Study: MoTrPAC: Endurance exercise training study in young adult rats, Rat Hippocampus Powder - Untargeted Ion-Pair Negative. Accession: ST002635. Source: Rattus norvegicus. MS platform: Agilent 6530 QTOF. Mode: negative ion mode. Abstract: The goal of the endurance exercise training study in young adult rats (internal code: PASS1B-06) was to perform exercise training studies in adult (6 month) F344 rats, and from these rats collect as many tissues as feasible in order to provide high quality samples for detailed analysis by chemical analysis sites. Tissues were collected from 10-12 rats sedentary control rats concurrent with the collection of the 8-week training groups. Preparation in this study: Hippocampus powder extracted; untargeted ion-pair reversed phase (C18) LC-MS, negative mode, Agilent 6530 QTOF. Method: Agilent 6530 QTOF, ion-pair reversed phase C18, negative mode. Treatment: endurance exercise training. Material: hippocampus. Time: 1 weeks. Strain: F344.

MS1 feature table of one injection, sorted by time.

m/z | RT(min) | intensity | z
1044.175 | 14.75 | 3.7e3 | 1
783.294 | 14.75 | 3.3e3 | 1
810.598 | 14.75 | 2.1e3 | 1
529.292 | 14.75 | 1.6e3 | -
497.314 | 14.75 | 1.5e3 | -
871.247 | 14.75 | 1.2e3 | -
823.610 | 14.75 | 1.2e3 | -
528.473 | 14.75 | 1.1e3 | -
806.618 | 14.75 | 1.0e3 | -
1129.153 | 14.77 | 3.3e3 | 1
469.027 | 14.77 | 1.3e3 | -
868.271 | 14.77 | 1.3e3 | -
787.614 | 14.77 | 1.2e3 | 1
558.294 | 14.77 | 1.1e3 | -
728.643 | 14.77 | 1.1e3 | -
472.338 | 14.77 | 1.0e3 | -
868.564 | 14.77 | 9.9e2 | -
1101.575 | 14.77 | 8.8e2 | -
253.217 | 14.78 | 3.3e3 | -
637.274 | 14.78 | 2.0e3 | -
533.287 | 14.78 | 2.0e3 | -
1015.134 | 14.78 | 1.8e3 | -
672.251 | 14.78 | 1.8e3 | -
1079.600 | 14.78 | 1.7e3 | -
1137.536 | 14.78 | 1.5e3 | -
1185.082 | 14.78 | 1.5e3 | -
725.229 | 14.78 | 1.4e3 | -
541.310 | 14.78 | 1.4e3 | -
1100.110 | 14.78 | 1.3e3 | -
456.332 | 14.78 | 1.2e3 | -
865.296 | 14.78 | 1.1e3 | -
799.216 | 14.78 | 1.0e3 | -
1175.046 | 14.78 | 9.7e2 | -
590.249 | 14.80 | 3.9e3 | 1
930.157 | 14.80 | 3.0e3 | 1
845.180 | 14.80 | 2.9e3 | 1
554.303 | 14.80 | 1.6e3 | -
1052.436 | 14.80 | 1.4e3 | -
945.476 | 14.80 | 1.4e3 | 1
542.303 | 14.80 | 1.4e3 | -
1089.999 | 14.80 | 1.3e3 | -
810.206 | 14.80 | 1.2e3 | -
895.179 | 14.80 | 1.1e3 | -
809.598 | 14.82 | 4.0e3 | -
410.235 | 14.82 | 3.1e3 | -
616.250 | 14.82 | 2.4e3 | -
408.190 | 14.82 | 1.5e3 | -
714.239 | 14.82 | 1.5e3 | -
701.228 | 14.82 | 1.1e3 | -
557.383 | 14.83 | 3.0e3 | -
691.259 | 14.85 | 1.3e3 | -
920.025 | 14.87 | 3.3e3 | -
694.233 | 14.87 | 2.9e3 | -
779.209 | 14.87 | 2.4e3 | -
673.355 | 14.87 | 2.2e3 | -
492.165 | 14.87 | 2.2e3 | -
489.190 | 14.87 | 1.8e3 | -
851.475 | 14.87 | 1.6e3 | -
928.288 | 14.87 | 1.5e3 | -
571.331 | 14.87 | 1.3e3 | -
399.322 | 14.87 | 9.7e2 | -
688.282 | 14.87 | 9.4e2 | -
738.279 | 14.87 | 9.0e2 | -
552.331 | 14.88 | 4.0e3 | -
496.311 | 14.88 | 3.6e3 | -
730.618 | 14.88 | 3.2e3 | 1
571.287 | 14.88 | 2.7e3 | -
470.261 | 14.88 | 2.4e3 | -
872.454 | 14.88 | 1.7e3 | -
892.452 | 14.95 | 2.9e3 | -
884.188 | 14.95 | 1.9e3 | -
1119.036 | 14.95 | 1.6e3 | -
1071.487 | 14.97 | 1.3e3 | -
684.297 | 15.00 | 4.2e3 | -
496.313 | 15.03 | 3.8e3 | -
589.390 | 15.03 | 2.7e3 | -
570.287 | 15.03 | 2.5e3 | -
861.255 | 15.03 | 2.5e3 | -
882.533 | 15.03 | 2.4e3 | 1
720.422 | 15.03 | 2.3e3 | -
544.281 | 15.03 | 2.1e3 | -
688.326 | 15.03 | 1.6e3 | -
580.117 | 15.03 | 1.3e3 | -
967.513 | 15.03 | 1.1e3 | -
868.065 | 15.03 | 1.1e3 | -
660.345 | 15.03 | 1.0e3 | -
502.291 | 15.03 | 9.5e2 | -
578.347 | 15.05 | 3.1e3 | 1
594.133 | 15.05 | 2.9e3 | -
591.292 | 15.05 | 2.5e3 | -
362.237 | 15.05 | 2.1e3 | -
570.329 | 15.05 | 1.7e3 | -
727.376 | 15.05 | 1.3e3 | -
666.300 | 15.05 | 9.0e2 | -
349.206 | 15.05 | 8.9e2 | -
542.302 | 15.05 | 8.7e2 | -
1188.973 | 15.07 | 1.5e3 | -
679.304 | 15.07 | 1.4e3 | -
934.044 | 15.07 | 1.3e3 | -
680.249 | 15.07 | 1.1e3 | -
937.216 | 15.07 | 1.1e3 | -
509.155 | 15.08 | 4.0e3 | -
568.255 | 15.08 | 2.8e3 | -
741.809 | 15.08 | 2.6e3 | -
764.088 | 15.08 | 2.3e3 | -
849.065 | 15.08 | 2.3e3 | -
337.206 | 15.08 | 2.3e3 | -
653.230 | 15.08 | 1.8e3 | -
767.262 | 15.08 | 1.7e3 | -
231.943 | 15.08 | 1.4e3 | -
852.239 | 15.08 | 1.4e3 | -
738.210 | 15.08 | 1.1e3 | -
1022.192 | 15.08 | 1.1e3 | -
568.310 | 15.08 | 1.0e3 | -
1104.133 | 15.08 | 1.0e3 | -
681.304 | 15.08 | 9.3e2 | -
405.261 | 15.10 | 3.9e3 | 1
682.287 | 15.10 | 3.7e3 | -
975.497 | 15.10 | 2.7e3 | -
679.109 | 15.10 | 2.5e3 | -
342.265 | 15.10 | 2.3e3 | -
130.944 | 15.10 | 1.6e3 | -
1019.018 | 15.10 | 1.5e3 | -
565.276 | 15.10 | 1.4e3 | -
1104.002 | 15.10 | 1.2e3 | -
728.641 | 15.10 | 1.1e3 | -
469.028 | 15.10 | 9.9e2 | -
826.786 | 15.12 | 3.3e3 | -
307.196 | 15.12 | 1.3e3 | -
711.384 | 15.12 | 1.3e3 | -
472.005 | 15.12 | 1.1e3 | -
388.252 | 15.12 | 1.1e3 | -
961.489 | 15.12 | 9.1e2 | -
452.279 | 15.13 | 2.8e3 | -
1152.160 | 15.13 | 2.6e3 | -
573.423 | 15.13 | 2.3e3 | -
727.643 | 15.13 | 1.3e3 | -
919.510 | 15.13 | 1.3e3 | -
668.627 | 15.13 | 1.2e3 | -
835.534 | 15.13 | 1.1e3 | -
629.244 | 15.13 | 1.1e3 | -
1004.484 | 15.13 | 1.0e3 | -
540.333 | 15.13 | 9.7e2 | -
708.406 | 15.13 | 9.3e2 | -
644.347 | 15.13 | 8.8e2 | -
556.308 | 15.17 | 2.6e3 | -
764.223 | 15.18 | 3.5e3 | -
595.271 | 15.18 | 3.0e3 | -
607.262 | 15.18 | 2.9e3 | -
523.288 | 15.18 | 2.5e3 | -
911.764 | 15.18 | 2.4e3 | -
381.233 | 15.18 | 2.2e3 | -
834.531 | 15.18 | 2.2e3 | -
1004.619 | 15.18 | 2.1e3 | -
421.205 | 15.18 | 1.8e3 | -
1019.157 | 15.18 | 1.7e3 | -
673.295 | 15.18 | 1.4e3 | -
657.276 | 15.18 | 1.2e3 | -
486.877 | 15.18 | 1.2e3 | -
714.220 | 15.18 | 1.2e3 | -
481.123 | 15.18 | 1.1e3 | -
676.274 | 15.18 | 9.9e2 | -
508.221 | 15.18 | 9.2e2 | -
572.305 | 15.20 | 4.1e3 | -
679.246 | 15.20 | 3.6e3 | -
996.741 | 15.20 | 2.9e3 | -
849.198 | 15.20 | 2.7e3 | 1
591.291 | 15.20 | 2.5e3 | -
934.178 | 15.20 | 1.7e3 | -
475.330 | 15.20 | 1.3e3 | -
571.332 | 15.20 | 1.3e3 | -
729.393 | 15.20 | 1.1e3 | -
741.394 | 15.20 | 1.1e3 | -
823.613 | 15.20 | 9.5e2 | -
1081.719 | 15.21 | 2.7e3 | -
656.830 | 15.21 | 2.2e3 | -
1166.696 | 15.21 | 2.2e3 | -
571.853 | 15.21 | 2.1e3 | -
569.322 | 15.21 | 1.3e3 | -
631.332 | 15.21 | 1.2e3 | 1
431.277 | 15.21 | 1.0e3 | -
730.308 | 15.21 | 9.4e2 | -
554.007 | 15.21 | 8.9e2 | -
716.256 | 15.23 | 3.1e3 | -
924.370 | 15.23 | 3.0e3 | 1
526.296 | 15.23 | 2.9e3 | 1
801.234 | 15.23 | 2.1e3 | 1
570.326 | 15.23 | 2.0e3 | -
648.247 | 15.23 | 2.0e3 | -
425.257 | 15.23 | 1.9e3 | -
971.189 | 15.23 | 1.8e3 | -
297.153 | 15.23 | 1.7e3 | -
432.216 | 15.23 | 1.5e3 | -
743.409 | 15.23 | 1.4e3 | -
1141.142 | 15.23 | 1.2e3 | -
491.323 | 15.23 | 1.1e3 | -
723.381 | 15.23 | 8.9e2 | -
732.622 | 15.23 | 8.9e2 | -
790.588 | 15.23 | 8.7e2 | -
1008.223 | 15.25 | 3.2e3 | 1
